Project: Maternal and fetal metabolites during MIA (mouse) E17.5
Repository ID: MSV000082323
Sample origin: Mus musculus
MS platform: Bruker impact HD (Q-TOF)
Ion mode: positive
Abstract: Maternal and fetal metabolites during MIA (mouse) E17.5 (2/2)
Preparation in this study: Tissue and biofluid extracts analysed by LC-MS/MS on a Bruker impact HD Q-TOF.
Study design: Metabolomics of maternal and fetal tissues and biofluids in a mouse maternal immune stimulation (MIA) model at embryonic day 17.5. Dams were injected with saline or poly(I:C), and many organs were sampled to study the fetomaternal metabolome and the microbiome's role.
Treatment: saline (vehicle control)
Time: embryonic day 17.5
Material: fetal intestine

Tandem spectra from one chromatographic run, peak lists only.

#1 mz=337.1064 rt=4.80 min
    129.9933 7
    158.9655 6
    214.0304 7
    258.9931 8
    290.0162 6
    308.0050 10
    327.9429 7
    335.0870 6
    335.1474 10
    337.1064 100

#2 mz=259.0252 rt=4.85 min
    149.0123 13
    166.9794 13
    184.9906 48
    202.9991 27
    217.0175 10
    223.0493 100
    224.0513 12
    240.1997 9
    257.2501 13
    259.0248 42

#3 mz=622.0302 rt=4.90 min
    245.9386 6
    287.9471 7
    289.9365 6
    351.9581 6
    393.9706 9
    414.3872 4
    540.0125 11
    558.0196 10
    588.7152 5
    622.0293 100

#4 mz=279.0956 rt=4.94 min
    115.0552 3
    154.0769 3
    157.9789 3
    174.0608 6
    174.9009 4
    201.0444 13
    219.0553 14
    269.0131 3
    277.1343 5
    279.0935 100

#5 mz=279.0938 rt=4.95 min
    81.0731 6
    95.0781 6
    183.0373 5
    201.0441 14
    201.9313 7
    205.0099 8
    219.0582 11
    238.9751 6
    259.0997 6
    279.0970 100

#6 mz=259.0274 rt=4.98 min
    149.0132 59
    149.0984 41
    184.9925 71
    202.9679 43
    214.1591 56
    219.9973 46
    223.0508 100
    240.2713 79
    242.2473 44
    246.0646 47

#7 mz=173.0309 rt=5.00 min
    78.9978 12
    92.9678 10
    123.0253 7
    130.0410 9
    131.9279 8
    149.0143 10
    150.0141 100
    151.0130 11
    154.9394 10
    160.9890 12

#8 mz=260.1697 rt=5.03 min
    81.0708 26
    157.1847 15
    166.9746 10
    167.0277 21
    185.0320 11
    214.1494 17
    223.0451 28
    238.9558 19
    241.2755 15
    260.1678 100

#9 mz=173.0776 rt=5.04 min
    120.9846 18
    130.0397 16
    131.9295 24
    132.0066 31
    149.0117 12
    149.9505 20
    150.0149 100
    167.0284 14
    168.0232 16
    173.0781 64

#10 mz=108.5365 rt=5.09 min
    87.0046 46
    94.0240 93
    95.0317 82
    105.0324 100

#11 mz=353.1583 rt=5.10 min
    151.0073 8
    157.0213 8
    184.0619 7
    192.8655 8
    199.9657 8
    245.9906 9
    261.0222 7
    269.9275 8
    327.0735 8
    353.1585 100

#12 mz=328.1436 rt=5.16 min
    195.0478 5
    208.1037 11
    238.1103 11
    255.8874 5
    256.0013 5
    258.1063 5
    268.1181 24
    298.1283 36
    299.1343 6
    328.1401 100
